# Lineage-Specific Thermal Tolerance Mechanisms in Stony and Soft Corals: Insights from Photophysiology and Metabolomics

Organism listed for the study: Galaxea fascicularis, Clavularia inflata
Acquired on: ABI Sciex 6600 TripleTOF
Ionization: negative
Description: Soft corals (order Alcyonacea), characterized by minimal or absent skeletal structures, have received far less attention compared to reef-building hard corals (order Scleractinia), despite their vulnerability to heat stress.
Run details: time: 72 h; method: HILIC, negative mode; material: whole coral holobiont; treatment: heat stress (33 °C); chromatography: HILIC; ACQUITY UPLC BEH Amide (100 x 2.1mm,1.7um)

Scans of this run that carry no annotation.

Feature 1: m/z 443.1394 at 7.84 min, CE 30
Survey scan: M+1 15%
ions:
- [59.012, 326]
- [59.015, 150]
- [89.025, 359]
- [131.039, 608]
- [149.047, 238]
- [179.053, 260]
- [267.134, 955]
- [293.088, 1000]
- [316.913, 867]

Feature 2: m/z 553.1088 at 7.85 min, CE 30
ions:
- [128.038, 47]
- [295.033, 140]
- [295.045, 108]
- [380.088, 163]
- [424.055, 129]
- [424.076, 215]
- [447.119, 44]
- [535.082, 193]
- [535.098, 378]
- [553.110, 1000]

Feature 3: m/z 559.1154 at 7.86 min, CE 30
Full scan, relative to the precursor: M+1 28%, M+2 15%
ions:
- [128.036, 34]
- [141.015, 14]
- [279.040, 14]
- [279.058, 31]
- [346.089, 23]
- [430.090, 59]
- [541.112, 61]
- [559.116, 1000]

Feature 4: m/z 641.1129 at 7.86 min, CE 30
ions:
- [539.290, 109]
- [559.109, 1000]
- [581.083, 680]
- [581.097, 227]
- [581.114, 850]
- [641.106, 714]

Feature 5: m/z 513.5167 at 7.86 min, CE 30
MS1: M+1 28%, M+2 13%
ions:
- [59.013, 1000]
- [141.016, 264]

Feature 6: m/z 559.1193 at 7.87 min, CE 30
ions:
- [265.133, 10]
- [279.041, 10]
- [279.059, 17]
- [301.022, 38]
- [394.068, 12]
- [430.087, 81]
- [468.960, 13]
- [541.114, 56]
- [541.139, 14]
- [559.118, 1000]

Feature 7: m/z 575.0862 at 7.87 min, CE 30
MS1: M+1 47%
ions:
- [59.019, 242]
- [513.094, 238]
- [531.085, 1000]
- [557.112, 372]

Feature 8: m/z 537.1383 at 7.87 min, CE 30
ions:
- [128.035, 36]
- [261.045, 15]
- [279.059, 204]
- [390.089, 72]
- [408.093, 88]
- [475.136, 52]
- [493.144, 49]
- [515.160, 11]
- [519.123, 168]
- [537.139, 1000]

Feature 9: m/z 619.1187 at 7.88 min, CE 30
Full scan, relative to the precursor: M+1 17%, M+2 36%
ions:
- [141.021, 24]
- [229.141, 45]
- [301.022, 87]
- [559.072, 47]
- [559.109, 1000]
- [601.123, 73]
- [619.119, 426]

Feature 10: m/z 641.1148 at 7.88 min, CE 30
ions:
- [59.011, 63]
- [452.035, 638]
- [538.948, 317]
- [559.091, 252]
- [559.122, 1000]
- [569.814, 260]
- [581.082, 329]
- [581.108, 514]
- [581.125, 132]
- [641.119, 484]

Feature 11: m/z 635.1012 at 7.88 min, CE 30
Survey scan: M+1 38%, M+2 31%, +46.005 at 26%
ions:
- [179.054, 41]
- [341.109, 117]
- [537.128, 295]
- [557.077, 113]
- [575.052, 76]
- [575.093, 1000]
- [635.100, 667]

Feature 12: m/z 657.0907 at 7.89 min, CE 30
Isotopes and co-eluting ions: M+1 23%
ions:
- [59.015, 313]
- [430.080, 169]
- [559.105, 385]
- [597.068, 995]
- [597.089, 869]
- [603.049, 1000]

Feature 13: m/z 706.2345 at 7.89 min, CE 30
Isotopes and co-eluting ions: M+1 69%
ions:
- [383.113, 902]
- [503.165, 594]
- [545.154, 530]
- [587.164, 1000]

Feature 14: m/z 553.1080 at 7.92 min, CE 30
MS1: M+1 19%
ions:
- [128.036, 21]
- [295.026, 75]
- [362.068, 27]
- [424.058, 35]
- [424.079, 38]
- [491.104, 60]
- [509.118, 67]
- [517.117, 26]
- [535.095, 220]
- [553.113, 1000]

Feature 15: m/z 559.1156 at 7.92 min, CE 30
ions:
- [59.016, 9]
- [279.066, 25]
- [301.033, 26]
- [301.050, 13]
- [390.089, 22]
- [430.077, 129]
- [430.100, 23]
- [541.109, 48]
- [541.130, 18]
- [559.119, 1000]

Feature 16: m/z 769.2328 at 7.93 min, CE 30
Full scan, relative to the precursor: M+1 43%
ions:
- [61.988, 50]
- [141.013, 19]
- [503.158, 72]
- [587.166, 233]
- [769.224, 1000]

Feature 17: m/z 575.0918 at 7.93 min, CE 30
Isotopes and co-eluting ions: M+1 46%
ions:
- [411.218, 149]
- [446.042, 155]
- [531.091, 283]
- [557.079, 232]
- [575.083, 1000]

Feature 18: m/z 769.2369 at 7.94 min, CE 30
ions:
- [61.987, 45]
- [265.139, 67]
- [503.147, 69]
- [545.168, 72]
- [587.180, 75]
- [605.205, 203]
- [769.234, 1000]

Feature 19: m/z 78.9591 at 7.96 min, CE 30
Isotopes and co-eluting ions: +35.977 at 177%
ions:
- [61.967, 237]
- [62.965, 387]
- [78.960, 1000]

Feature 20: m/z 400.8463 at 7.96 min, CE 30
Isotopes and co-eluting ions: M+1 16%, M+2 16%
ions:
- [260.859, 84]
- [340.827, 1000]

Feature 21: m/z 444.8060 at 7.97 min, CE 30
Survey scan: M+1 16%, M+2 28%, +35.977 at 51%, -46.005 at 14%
ions:
- [59.015, 85]
- [240.919, 315]
- [342.851, 342]
- [342.861, 342]
- [362.792, 316]
- [362.810, 527]
- [384.807, 760]
- [402.803, 1000]
- [426.868, 229]
- [444.809, 311]

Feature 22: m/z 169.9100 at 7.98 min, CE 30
ions:
- [78.919, 59]
- [78.959, 1000]
- [80.916, 86]

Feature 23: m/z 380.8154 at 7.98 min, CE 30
ions:
- [43.000, 216]
- [59.016, 138]
- [254.919, 643]
- [260.858, 644]
- [282.919, 226]
- [296.873, 231]
- [318.889, 879]
- [362.801, 1000]
- [362.825, 426]
- [380.811, 564]

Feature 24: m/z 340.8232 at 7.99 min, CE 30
ions:
- [59.014, 41]
- [158.927, 51]
- [214.922, 68]
- [214.974, 26]
- [220.879, 32]
- [238.892, 1000]
- [248.990, 28]
- [249.987, 39]
- [252.932, 34]
- [260.867, 229]

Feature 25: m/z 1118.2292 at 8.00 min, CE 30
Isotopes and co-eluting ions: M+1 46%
ions:
- [1038.230, 8]
- [1038.285, 12]
- [1038.324, 8]
- [1118.239, 1000]

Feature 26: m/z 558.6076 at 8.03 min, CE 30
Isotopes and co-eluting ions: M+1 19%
ions:
- [59.015, 385]
- [128.035, 243]
- [141.019, 383]
- [161.048, 273]
- [296.993, 865]
- [315.007, 509]
- [403.074, 719]
- [458.819, 461]
- [496.836, 160]
- [540.730, 1000]

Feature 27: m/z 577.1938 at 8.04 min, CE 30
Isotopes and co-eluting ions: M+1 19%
ions:
- [179.048, 21]
- [179.061, 14]
- [253.096, 34]
- [397.132, 84]
- [415.148, 376]
- [415.174, 43]
- [577.200, 1000]

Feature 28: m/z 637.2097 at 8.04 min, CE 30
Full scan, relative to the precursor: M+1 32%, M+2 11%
ions:
- [415.150, 157]
- [577.196, 1000]

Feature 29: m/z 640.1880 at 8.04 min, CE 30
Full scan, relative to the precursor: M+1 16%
ions:
- [61.990, 1000]

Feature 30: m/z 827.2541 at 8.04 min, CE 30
ions:
- [141.020, 223]
- [341.117, 69]
- [485.134, 331]
- [503.146, 84]
- [503.172, 253]
- [545.170, 263]
- [665.190, 388]
- [707.200, 700]
- [707.224, 1000]
